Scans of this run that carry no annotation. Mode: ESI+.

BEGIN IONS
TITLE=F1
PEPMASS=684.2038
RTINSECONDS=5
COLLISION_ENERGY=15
684.2012 43
558.8061 5
492.0539 7
489.0565 6
431.0836 20
430.0882 31
429.0856 66
400.9821 13
357.0691 12
356.0710 26
355.0692 42
355.0501 6
343.0134 23
342.0196 25
341.0175 100
325.9889 6
324.9874 11
283.0500 7
282.0493 5
281.0504 15
266.9986 20
222.0846 10
221.0823 28
207.0308 31
149.0598 6
148.0650 8
147.0654 10
73.0454 11
END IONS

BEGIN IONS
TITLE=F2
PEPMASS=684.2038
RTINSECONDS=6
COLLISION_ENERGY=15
684.2031 60
585.6621 7
490.4857 6
489.0597 11
431.0849 23
430.0908 14
429.0860 60
401.9843 9
400.9914 6
400.9813 6
356.0674 25
355.0681 56
343.0156 28
342.0173 43
341.0172 100
327.9887 6
324.9839 21
282.0537 7
281.8968 5
281.0534 19
268.9993 9
266.9974 19
222.0830 6
221.0835 46
208.0311 7
207.0327 44
176.8770 5
147.0648 25
END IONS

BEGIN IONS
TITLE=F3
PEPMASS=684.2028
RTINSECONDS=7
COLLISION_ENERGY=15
684.2085 14
684.1945 31
431.0847 10
430.0930 14
430.0827 9
429.0873 55
400.9843 10
356.0666 17
355.0689 27
343.0223 13
343.0136 16
342.0184 31
341.0163 100
325.9839 7
324.9911 8
324.9836 6
285.2149 6
282.0513 7
281.0503 21
267.0026 6
266.9963 20
222.0827 16
221.0851 7
221.0794 9
208.0302 6
207.0312 29
147.0641 36
73.0458 10
END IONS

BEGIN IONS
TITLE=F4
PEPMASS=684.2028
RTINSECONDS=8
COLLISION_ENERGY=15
684.1973 29
432.0975 8
431.0964 7
431.0865 13
430.0922 27
429.0871 55
402.9775 7
400.9852 10
356.0734 10
356.0643 8
355.0696 49
344.0119 5
343.0159 21
342.0201 22
341.0161 100
324.9901 13
281.0492 33
268.0005 11
266.9983 27
223.0815 6
222.0809 6
221.0832 26
208.0313 8
207.0321 26
207.0252 9
180.9646 5
147.0625 12
73.0468 16
END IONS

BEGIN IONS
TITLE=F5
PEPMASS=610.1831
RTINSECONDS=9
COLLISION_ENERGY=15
610.1844 22
417.0301 4
415.0401 8
401.9843 6
400.9811 32
371.4385 4
358.0700 7
357.0675 25
356.0685 38
355.0675 100
328.9658 4
286.9620 4
283.0466 10
282.0480 10
281.0506 47
268.0015 15
266.9983 56
265.0188 17
223.0797 5
222.0822 8
221.0833 42
207.0300 5
149.0446 7
147.0659 6
147.0613 7
131.0347 5
96.9236 6
73.0457 9
END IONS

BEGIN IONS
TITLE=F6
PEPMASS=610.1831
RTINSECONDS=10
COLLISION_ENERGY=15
610.1833 23
577.1263 4
401.9786 11
400.9848 16
384.9573 5
373.0956 4
357.0663 29
356.0724 22
356.0620 5
355.0699 100
341.0159 6
326.9658 9
283.0453 5
282.0546 8
281.0495 37
268.9959 13
268.0063 6
267.9983 9
266.9989 52
265.0173 7
239.9765 5
236.8089 6
223.0860 5
222.0865 8
221.0828 35
149.0440 6
148.0666 5
147.0649 32
END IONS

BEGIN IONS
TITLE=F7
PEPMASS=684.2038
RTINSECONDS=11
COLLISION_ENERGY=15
684.2056 50
507.0836 5
431.0818 6
430.0869 31
429.0879 47
401.9921 5
401.9804 6
400.9845 12
373.0994 5
357.0659 7
356.0740 6
355.0733 9
355.0673 21
343.0150 25
342.0197 21
341.0165 100
324.9861 14
281.0524 36
268.9922 5
267.0060 5
266.9974 26
250.9658 6
248.9847 7
222.0879 6
221.0829 27
207.0306 10
147.0642 24
73.0466 8
END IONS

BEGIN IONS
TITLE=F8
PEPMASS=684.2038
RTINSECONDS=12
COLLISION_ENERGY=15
684.2030 41
431.0863 31
430.0878 31
429.0897 83
401.9850 7
400.9828 24
355.0672 36
343.0156 29
342.0207 15
342.0150 30
341.0183 100
324.9860 15
282.0541 6
281.0532 7
281.0482 19
268.0098 6
267.0025 11
266.9961 30
265.0186 9
225.0426 9
223.0631 9
222.0835 9
221.0869 34
221.0805 22
208.0313 10
207.0308 30
147.0659 38
73.0464 10
END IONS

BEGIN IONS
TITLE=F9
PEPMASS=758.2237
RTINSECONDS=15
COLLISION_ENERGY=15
758.2223 57
505.1034 9
504.1066 8
503.1083 18
432.0899 6
430.0938 10
429.0868 15
416.0356 10
415.0364 16
400.9856 5
356.0732 7
355.0665 20
343.0172 5
342.0182 17
341.0162 52
327.9620 5
326.9653 17
324.9802 8
283.0499 10
282.0545 7
282.0484 22
281.0509 100
221.0892 10
221.0837 16
209.0297 8
208.0313 7
207.0323 18
147.0658 11
END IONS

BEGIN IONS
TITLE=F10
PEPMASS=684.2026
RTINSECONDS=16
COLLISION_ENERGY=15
684.2009 40
432.0857 5
431.0862 11
430.0905 29
429.0862 50
401.9765 4
400.9870 7
400.9766 4
359.0352 4
357.0699 8
356.0697 8
355.0699 29
343.0168 15
342.0179 31
341.0176 100
324.9840 10
281.0474 19
268.9932 4
268.0040 4
266.9980 43
222.0843 6
221.0844 47
209.0274 4
207.0313 24
149.0422 5
148.0636 7
147.0659 16
73.0455 13
END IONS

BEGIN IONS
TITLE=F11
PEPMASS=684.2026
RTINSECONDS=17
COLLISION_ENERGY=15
684.2065 43
431.0910 22
430.0869 20
429.0948 34
429.0864 40
402.9804 8
400.9789 12
359.0313 8
357.0731 8
356.0746 20
356.0649 15
355.0694 54
344.0161 7
343.0130 9
342.0171 40
341.0165 100
324.9894 13
281.0537 10
281.0467 17
266.9995 34
232.7417 7
223.0824 7
222.0831 8
221.0827 28
207.0320 37
150.0418 7
147.0654 19
73.0462 8
END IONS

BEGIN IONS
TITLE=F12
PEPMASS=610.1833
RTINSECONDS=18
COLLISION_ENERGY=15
610.1874 24
402.9823 5
401.9876 6
400.9820 28
384.9531 4
358.0689 4
357.0697 17
356.0730 40
355.0687 100
326.9683 6
326.9599 4
299.0621 6
285.0127 4
282.0501 10
281.0503 41
268.9992 5
268.9908 7
267.9979 17
266.9991 66
265.0247 10
265.0172 5
222.0885 4
221.0836 48
207.0331 4
149.0461 6
147.0660 15
82.8921 5
73.0460 6
END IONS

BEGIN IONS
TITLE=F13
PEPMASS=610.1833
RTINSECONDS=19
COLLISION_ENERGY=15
610.1842 18
415.0358 6
402.9837 5
401.9829 8
401.0033 5
400.9874 22
384.9567 4
358.0675 6
357.0682 18
357.0625 6
356.0711 42
355.0700 100
328.9647 5
311.0912 5
285.0509 5
282.0518 19
281.0507 50
268.9934 6
267.9999 15
266.9983 52
265.0186 8
223.1447 6
222.0841 9
221.0836 38
207.0332 10
148.0643 11
147.0668 7
73.0453 9
END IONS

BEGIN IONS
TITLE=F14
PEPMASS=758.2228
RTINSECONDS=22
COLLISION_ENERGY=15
758.2198 17
505.1056 7
503.1018 10
431.0836 4
430.0873 10
429.0893 12
429.0823 4
415.0368 18
356.0706 9
355.0692 24
343.0127 5
342.0171 6
341.0263 10
341.0163 48
326.9650 11
326.9555 4
284.0522 5
283.0491 11
282.0508 38
281.0506 100
267.9995 8
266.9980 15
223.0819 7
222.0878 5
221.0844 25
207.0319 18
147.0648 29
73.0459 8
END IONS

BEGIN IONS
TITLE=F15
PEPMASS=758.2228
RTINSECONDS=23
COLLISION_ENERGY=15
758.2222 42
505.1129 14
504.1073 12
503.1053 30
430.0914 10
429.0938 11
429.0818 7
417.0365 7
416.0343 14
415.0376 27
355.0691 21
355.0624 7
343.0168 10
342.0132 7
341.0170 40
326.9670 17
324.9898 12
295.1058 7
283.0506 10
282.0517 61
281.0498 100
266.9964 9
222.0872 7
221.0835 25
207.0316 25
147.0648 25
144.9245 9
73.0454 10
END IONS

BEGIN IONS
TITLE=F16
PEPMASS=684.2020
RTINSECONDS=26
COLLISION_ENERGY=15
684.2004 49
432.0861 9
431.0933 5
431.0839 8
430.0959 8
430.0861 12
429.0874 42
400.9803 8
379.2222 5
356.0706 10
355.0687 42
343.0235 6
343.0129 10
342.0165 42
341.0169 100
324.9829 18
283.0413 7
282.0470 9
281.0525 28
268.9955 12
266.9997 30
266.9898 10
222.0859 10
221.0841 40
207.0313 46
147.0683 5
147.0643 19
73.0467 8
END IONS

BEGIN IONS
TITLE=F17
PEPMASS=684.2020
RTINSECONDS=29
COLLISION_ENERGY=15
684.2094 15
684.1948 23
524.5935 5
475.0009 5
432.0872 6
431.0823 12
430.0855 22
429.0880 34
401.9872 4
400.9865 8
357.0657 5
356.0681 17
355.0700 26
343.0156 20
342.0238 9
342.0141 14
341.0189 100
325.9879 6
324.9898 12
283.0491 4
281.0518 18
267.9958 5
266.9982 18
221.0889 5
221.0815 16
207.0324 25
147.0641 12
73.0463 10
END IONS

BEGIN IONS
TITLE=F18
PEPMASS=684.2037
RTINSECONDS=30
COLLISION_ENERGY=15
684.2005 23
488.7574 4
431.0845 15
430.0856 32
429.0872 51
401.9904 7
400.9892 8
357.0619 4
356.0713 8
355.0728 11
355.0666 14
344.0168 5
343.0199 8
343.0126 5
342.0155 26
341.0177 100
326.9666 5
324.9849 6
285.0095 6
283.0435 5
282.0472 4
281.0511 26
266.9963 11
221.0840 32
207.0316 21
160.8986 5
147.0655 16
73.0458 6
END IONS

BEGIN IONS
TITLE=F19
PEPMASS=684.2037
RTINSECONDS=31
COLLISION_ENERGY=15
684.2054 40
476.0009 9
431.0871 27
430.0852 33
429.0862 81
403.9973 5
402.9872 8
400.9851 14
357.0660 12
356.0778 7
355.0702 45
344.0135 4
343.0137 21
342.0195 58
341.0868 6
341.0163 100
324.9861 7
324.9802 9
302.8379 5
282.0557 4
281.0495 29
266.9957 21
223.0685 5
221.0837 46
207.0303 23
148.0690 7
147.0644 14
73.0456 13
END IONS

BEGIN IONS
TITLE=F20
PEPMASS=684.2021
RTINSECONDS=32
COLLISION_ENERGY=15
684.2060 16
544.7856 4
537.6559 4
431.0909 8
430.0973 8
430.0854 19
429.0884 37
400.9826 10
357.0684 5
356.0754 7
356.0657 5
355.0776 5
355.0669 19
343.0123 9
342.0203 30
341.0174 100
325.9850 4
324.9852 14
295.1011 5
281.0504 24
266.9968 25
223.0589 5
222.0839 5
222.0792 5
221.0835 29
207.0312 36
147.0650 18
73.0477 6
END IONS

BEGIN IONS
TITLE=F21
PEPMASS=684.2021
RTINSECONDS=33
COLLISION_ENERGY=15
684.2092 21
684.1994 35
431.0840 13
430.0883 19
429.0896 79
401.9917 5
400.9846 13
357.0710 5
356.0735 9
355.0666 31
344.0177 7
343.0181 28
342.0180 42
341.0159 100
324.9854 7
282.0493 6
281.0520 14
281.0432 8
270.0059 7
268.0099 5
266.9990 32
225.0453 5
222.0868 8
221.0836 43
208.0307 7
207.0313 40
147.0646 29
73.0457 11
END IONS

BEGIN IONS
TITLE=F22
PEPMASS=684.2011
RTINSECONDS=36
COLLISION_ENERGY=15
684.1934 29
544.8381 5
431.0889 15
431.0813 5
430.0876 27
429.0876 54
400.9848 12
399.0323 7
357.0697 10
356.0693 27
355.0662 29
343.0127 21
342.0187 30
341.0177 100
325.9862 7
324.9860 15
285.0061 6
281.0508 11
268.9984 6
267.9964 10
266.9989 34
221.0818 25
208.0345 5
207.0312 35
148.0663 6
147.0652 27
144.9260 9
73.0458 6
END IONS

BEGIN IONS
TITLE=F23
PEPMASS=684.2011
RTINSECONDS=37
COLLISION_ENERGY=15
684.2037 27
431.0956 10
431.0811 14
430.0881 25
429.0890 67
400.9829 11
356.0677 15
355.0677 36
343.0199 15
343.0113 13
342.0204 22
342.0098 5
341.0163 100
324.9829 7
281.0536 13
281.0469 13
268.9942 6
268.0042 6
266.9991 24
225.0432 5
222.0869 11
221.0897 8
221.0832 16
207.0309 35
150.1599 5
149.0448 5
147.0645 14
73.0467 17
END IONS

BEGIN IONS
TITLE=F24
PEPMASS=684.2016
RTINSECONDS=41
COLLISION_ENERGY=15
684.2023 34
432.0785 6
431.0786 10
430.0914 27
430.0780 10
429.0878 72
400.9844 14
357.0674 12
356.0710 27
355.0699 46
343.0142 31
342.0199 43
341.0170 100
325.9852 6
322.0348 6
281.0518 35
268.0038 17
266.9978 19
250.9680 8
222.0899 7
222.0818 7
221.0855 14
221.0803 16
207.0339 35
149.0434 7
148.0686 11
147.0650 25
73.0458 13
END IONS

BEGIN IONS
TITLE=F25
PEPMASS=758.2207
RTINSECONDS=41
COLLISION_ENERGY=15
758.2161 29
504.1057 16
503.1096 13
430.0882 5
429.0898 12
417.0370 5
415.0369 15
400.9899 4
356.0696 5
355.0695 17
343.0161 6
342.0163 13
341.0179 43
327.9641 4
326.9628 18
283.0445 14
282.0526 13
281.0782 4
281.0504 100
266.9984 4
225.0434 4
223.0821 4
222.0855 13
221.0836 18
208.0324 5
207.0325 25
147.0658 21
73.0462 7
END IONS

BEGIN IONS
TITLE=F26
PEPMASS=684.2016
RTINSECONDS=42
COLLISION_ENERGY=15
684.2103 11
684.1964 25
623.1686 7
475.0017 7
431.0869 15
430.0905 23
429.0875 89
402.9800 5
400.9835 9
357.0668 14
356.0714 12
355.0695 65
343.0133 23
342.0207 18
342.0136 10
341.0170 100
324.9850 9
281.0501 18
268.9950 5
266.9965 18
222.0907 5
222.0849 13
221.0822 37
209.0309 6
208.0410 6
207.0331 18
147.0652 21
73.0455 7
END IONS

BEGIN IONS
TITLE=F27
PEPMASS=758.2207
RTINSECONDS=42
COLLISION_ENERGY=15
758.2254 16
504.1000 11
503.1067 18
431.0836 6
430.0915 5
430.0835 3
429.0877 9
416.0373 4
415.0423 8
415.0331 10
357.0701 3
356.0643 5
355.0680 19
343.0168 8
342.0153 13
341.0167 37
327.9608 5
326.9696 5
326.9612 5
283.0481 5
282.0492 26
281.0506 100
266.9962 6
222.0837 5
221.0840 20
207.0303 10
147.0658 10
73.0463 6
END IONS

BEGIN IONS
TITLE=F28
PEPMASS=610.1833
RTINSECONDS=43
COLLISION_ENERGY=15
610.1860 17
607.2851 4
415.0424 5
402.9839 9
400.9879 20
384.9539 7
357.0697 8
357.0625 9
356.0748 16
356.0637 7
355.0682 100
324.9824 5
285.0093 5
283.0462 5
282.0534 8
281.0501 29
268.9969 4
268.0037 7
267.9966 7
266.9987 54
266.0198 4
265.0217 8
223.0782 7
222.0879 8
222.0820 6
221.0836 32
147.0648 22
73.0464 20
END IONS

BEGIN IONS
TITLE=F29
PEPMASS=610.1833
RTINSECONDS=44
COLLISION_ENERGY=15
610.1814 25
415.0410 8
402.9816 9
401.9828 7
400.9846 15
358.0661 6
357.0782 5
357.0670 32
356.0701 58
355.0687 100
326.9617 11
283.0477 6
282.0466 8
281.0510 45
268.9965 12
267.9968 16
267.0018 29
266.9954 28
265.0233 4
232.0623 5
222.0833 6
221.0848 46
160.9004 5
149.0622 6
147.0658 16
128.9535 5
75.0430 4
73.0458 12
END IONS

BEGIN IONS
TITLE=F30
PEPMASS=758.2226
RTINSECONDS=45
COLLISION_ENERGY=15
758.2246 15
505.1037 8
504.1055 5
503.1057 19
430.0905 6
429.0878 20
416.0372 7
415.0358 12
400.9865 5
357.0653 5
356.0679 5
355.0701 15
343.0201 7
342.0156 9
341.0165 45
326.9644 6
324.9852 5
283.0459 9
282.0558 11
282.0488 12
281.0504 100
266.9996 6
262.9742 5
222.0828 5
221.0839 27
207.0367 6
207.0315 9
147.0647 9
END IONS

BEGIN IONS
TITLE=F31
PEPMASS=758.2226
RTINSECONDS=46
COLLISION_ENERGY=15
758.2240 28
504.1101 13
503.1021 18
431.0860 6
429.0886 26
416.0386 6
415.0335 22
357.0676 6
356.0688 5
355.0712 16
342.0238 7
341.0170 62
326.9718 8
326.9648 10
324.9790 8
283.0468 18
282.0508 23
281.0506 100
266.9968 12
265.0172 4
261.0169 5
225.0457 5
222.0823 7
221.0831 21
208.0339 6
207.0315 21
149.0618 4
147.0646 17
END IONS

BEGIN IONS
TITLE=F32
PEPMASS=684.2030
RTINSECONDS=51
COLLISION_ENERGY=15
684.2010 17
641.4258 5
431.0855 14
430.0918 17
430.0832 5
429.0884 70
404.3719 7
401.9815 8
400.9843 9
361.0238 7
356.0688 16
355.0744 12
355.0674 18
343.0127 20
342.0186 38
341.0162 100
332.1263 7
324.9848 8
282.0493 5
281.0495 15
267.9940 5
266.9982 32
225.0421 5
223.0854 7
221.0841 38
207.0320 24
147.0649 17
73.0459 8
END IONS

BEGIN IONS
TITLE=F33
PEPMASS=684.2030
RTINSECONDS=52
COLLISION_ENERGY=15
684.2026 26
431.0819 7
430.1008 4
430.0859 18
429.0895 51
400.9875 8
362.9104 4
359.0291 4
357.0659 8
356.0700 10
355.0693 37
344.0146 5
342.0168 29
341.0164 100
325.9843 4
324.9863 5
295.1011 7
282.0481 5
281.0506 22
267.9987 6
267.0017 8
222.0833 5
221.0835 18
209.0289 4
208.0340 4
207.0317 18
147.0651 20
73.0460 5
END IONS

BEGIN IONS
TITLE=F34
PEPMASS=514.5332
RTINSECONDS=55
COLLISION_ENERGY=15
514.5328 100
489.2278 1
486.4609 1
450.1974 1
432.8841 1
424.4824 2
423.4728 17
423.1535 1
422.8536 2
422.4689 38
412.8296 2
395.8333 1
340.7123 1
336.0726 1
327.2562 1
260.8671 1
241.2676 3
240.9808 1
240.8609 1
240.2688 20
228.0952 1
227.2554 2
226.2491 1
221.0931 1
160.9027 1
128.9534 2
91.0527 2
89.0579 3
END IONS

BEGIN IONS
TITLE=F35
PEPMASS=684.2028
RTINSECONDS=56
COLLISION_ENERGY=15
684.2019 21
431.0879 17
430.0909 21
429.0886 55
400.9858 10
358.0719 4
357.0704 5
356.0754 12
356.0566 5
355.0692 45
343.0145 9
342.0143 30
341.0168 100
339.0396 5
324.9813 13
281.0506 23
266.9977 17
223.0817 9
223.0655 6
221.0884 20
221.0818 17
221.0774 7
208.0332 4
207.0305 30
190.9974 4
148.0656 6
147.0640 13
73.0474 7
END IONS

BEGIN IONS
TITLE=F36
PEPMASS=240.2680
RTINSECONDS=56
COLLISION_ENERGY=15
240.2682 100
224.0834 7
217.7864 4
208.1003 6
207.1075 2
201.0458 6
196.0508 4
184.0327 5
182.1271 4
169.1308 3
163.1666 2
156.1741 13
112.1095 3
END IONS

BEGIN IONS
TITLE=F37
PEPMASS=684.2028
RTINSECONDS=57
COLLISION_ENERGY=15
684.1976 28
602.6686 4
433.0756 4
431.0855 14
430.0887 15
429.0855 33
401.9823 9
400.9866 16
357.0704 9
356.0687 13
355.0695 42
343.0184 17
342.0160 36
341.0170 100
326.9845 7
324.9830 8
283.0455 6
282.0502 7
281.0518 13
267.9954 6
266.9982 26
265.0204 4
222.0825 5
221.0829 19
208.0332 9
207.0317 24
147.0642 18
73.0457 13
END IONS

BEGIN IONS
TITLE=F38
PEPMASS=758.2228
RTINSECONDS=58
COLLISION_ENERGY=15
758.2118 7
505.1029 8
503.1061 15
431.0926 4
429.0994 5
429.0858 22
415.0342 15
358.0725 5
355.0712 13
343.0123 5
342.0200 15
341.0169 35
326.9634 15
283.0464 4
282.0545 11
282.0472 5
281.0497 100
271.7234 3
223.0797 3
222.0862 4
221.0851 16
221.0802 5
207.0325 7
149.0594 3
149.0435 8
148.0663 4
147.0652 21
73.0458 7
END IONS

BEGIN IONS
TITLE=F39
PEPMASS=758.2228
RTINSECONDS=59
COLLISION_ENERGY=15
758.2341 13
758.2196 26
505.1010 7
503.1041 19
432.0884 7
429.0894 30
416.0336 12
415.0385 14
356.0758 9
356.0669 10
355.0705 42
343.0220 7
343.0132 8
342.0175 17
341.0166 72
328.9637 7
326.9679 16
324.9844 19
299.0641 8
283.0466 10
282.0522 38
281.0502 100
266.9996 20
222.0869 18
221.0820 25
209.0280 8
207.0312 33
147.0645 57
END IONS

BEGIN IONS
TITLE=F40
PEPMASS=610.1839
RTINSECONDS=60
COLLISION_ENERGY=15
610.1842 18
418.0437 4
401.9831 7
400.9824 22
385.9510 4
382.7791 6
357.0776 9
357.0699 22
356.0740 31
356.0652 16
355.0701 100
326.9604 5
283.0440 5
282.0485 12
281.0507 42
268.9947 11
267.9973 12
266.9983 57
265.0200 10
250.9649 5
239.0956 4
223.0800 4
222.0873 10
221.0833 46
207.0344 6
147.0641 17
139.9154 4
73.0470 11
END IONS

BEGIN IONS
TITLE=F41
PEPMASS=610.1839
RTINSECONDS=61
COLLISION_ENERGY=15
610.1869 30
579.1271 6
577.3165 11
575.9583 7
402.9836 10
401.9856 13
400.9857 21
393.3847 7
384.9550 6
358.0672 19
357.0666 14
356.0719 51
355.0686 100
344.9711 8
326.9656 20
299.0684 7
283.0464 12
282.0503 18
281.0536 25
281.0483 58
268.9928 9
267.9977 11
266.9992 54
250.9703 14
222.0832 9
221.0833 39
147.0651 10
73.0457 11
END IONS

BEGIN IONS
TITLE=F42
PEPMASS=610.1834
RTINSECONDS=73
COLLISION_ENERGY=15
610.1842 10
489.0475 4
415.0362 10
401.9781 7
400.9862 8
400.9771 6
384.9516 8
357.0695 7
357.0619 5
356.0703 39
355.0685 100
326.9651 6
283.0508 6
282.0527 18
281.0500 35
268.9913 4
267.9981 15
266.9994 56
266.0216 6
265.0185 5
250.9658 5
222.0845 6
221.0838 39
147.0654 22
144.9270 6
112.8940 4
74.0448 4
73.0463 14
END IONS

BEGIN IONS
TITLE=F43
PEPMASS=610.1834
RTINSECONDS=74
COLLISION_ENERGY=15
610.1816 35
415.0374 17
401.9801 8
400.9838 55
357.0681 40
357.0580 9
356.3476 7
356.0779 16
356.0675 35
355.0757 57
355.0668 100
326.9708 8
326.9593 13
283.0509 16
282.0506 14
281.0504 95
268.9967 26
267.9999 14
267.9938 11
266.9977 71
250.9658 6
223.0828 6
222.0862 16
221.0841 60
207.0333 7
149.0441 12
147.0652 14
73.0456 18
END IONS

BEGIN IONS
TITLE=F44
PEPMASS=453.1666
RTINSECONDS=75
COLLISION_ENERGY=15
453.1660 100
418.4801 1
390.7432 2
383.4046 2
378.3233 8
371.1575 2
358.1570 1
332.8076 4
316.1142 1
286.3107 2
280.9647 1
278.9444 2
254.8320 2
202.8775 1
191.1208 2
176.8714 1
160.9014 2
154.8373 2
128.9543 4
112.8953 2
80.9476 2
END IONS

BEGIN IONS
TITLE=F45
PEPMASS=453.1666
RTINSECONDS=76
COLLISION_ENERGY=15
453.1667 100
437.3502 2
422.7872 3
417.3041 5
416.1726 4
396.8363 5
374.1679 1
371.9876 2
371.1616 2
371.0869 2
361.0998 2
358.9475 3
355.8938 6
342.7896 2
289.8329 1
238.9305 2
219.1826 3
160.9053 4
144.9252 3
128.9512 4
128.8259 1
END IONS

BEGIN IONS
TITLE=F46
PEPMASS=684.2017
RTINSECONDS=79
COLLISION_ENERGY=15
684.2006 39
431.0881 16
430.0868 16
429.0894 46
429.0824 16
400.9831 10
359.0236 9
357.0675 8
356.0680 8
355.0698 35
343.0192 12
343.0133 11
342.0163 23
341.0165 100
324.9809 6
283.0453 6
282.0515 12
281.0509 27
268.0011 9
267.9933 4
266.9985 35
222.0905 6
221.0835 26
208.0322 5
207.0318 28
149.0458 8
147.0664 13
73.0466 10
END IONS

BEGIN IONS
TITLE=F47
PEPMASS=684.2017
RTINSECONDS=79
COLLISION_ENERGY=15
491.0553 6
431.0912 31
430.0884 35
429.0884 70
400.9824 16
356.0648 16
355.0800 6
355.0683 41
343.0136 17
342.0172 41
341.0189 100
324.9863 12
282.0479 14
281.0496 25
268.9970 9
267.9998 8
267.0017 6
266.9966 13
248.9924 6
222.0820 14
221.0836 52
209.0265 8
208.0301 7
207.0307 35
149.0421 8
147.0667 14
73.0474 9
73.0443 6
END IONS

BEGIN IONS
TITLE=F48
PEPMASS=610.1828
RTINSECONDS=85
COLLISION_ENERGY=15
610.1871 26
491.0576 4
416.0343 8
415.0399 7
402.9831 9
400.9831 17
380.8416 3
358.0676 4
357.0643 21
356.0730 29
355.0701 100
328.9643 5
326.9672 4
283.0492 11
282.0494 11
281.0583 7
281.0504 26
272.1614 4
267.9979 4
266.9983 57
265.0211 5
250.9624 4
222.0841 10
221.0827 39
160.9034 4
156.9518 4
147.0634 16
73.0456 8
END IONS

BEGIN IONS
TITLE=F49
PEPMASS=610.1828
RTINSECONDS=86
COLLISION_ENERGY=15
610.1827 23
489.0531 3
487.0748 4
452.2719 4
415.0355 5
402.9817 8
401.9860 7
400.9839 11
357.0703 23
356.0712 30
355.0684 100
340.8865 3
322.9182 3
311.2944 4
311.0796 4
283.0498 5
282.0516 7
281.0511 38
269.0086 4
268.0015 5
266.9993 47
223.0804 5
222.0838 6
221.0833 30
207.0333 3
149.0426 3
147.0643 25
73.0467 12
END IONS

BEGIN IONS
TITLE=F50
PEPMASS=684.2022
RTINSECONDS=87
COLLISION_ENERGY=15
684.2032 53
431.0882 7
430.0895 24
429.0878 60
401.9807 5
400.9811 15
393.1135 4
359.0266 4
357.0691 11
356.0729 10
355.0704 51
343.0153 17
342.0160 33
341.0168 100
324.9860 14
283.0461 7
282.0500 11
281.0502 21
269.0019 7
267.9975 8
266.9991 30
223.0778 5
221.0826 34
207.0315 37
149.0454 5
147.0646 19
73.0492 5
73.0464 15
END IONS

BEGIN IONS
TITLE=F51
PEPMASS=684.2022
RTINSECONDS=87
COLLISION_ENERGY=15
684.2060 19
432.0866 5
431.0872 15
430.0870 22
429.0949 15
429.0851 34
401.9785 5
400.9860 5
359.0262 6
358.0703 4
356.0681 8
355.0692 25
344.0168 5
343.0126 15
342.0276 6
342.0169 25
341.0166 100
325.9869 6
324.9898 7
281.0496 29
266.9986 41
223.0636 8
221.0848 21
208.0323 4
207.0318 39
160.9012 5
147.0638 21
74.0462 5
END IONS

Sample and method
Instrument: Waters SYNAPT G2-S
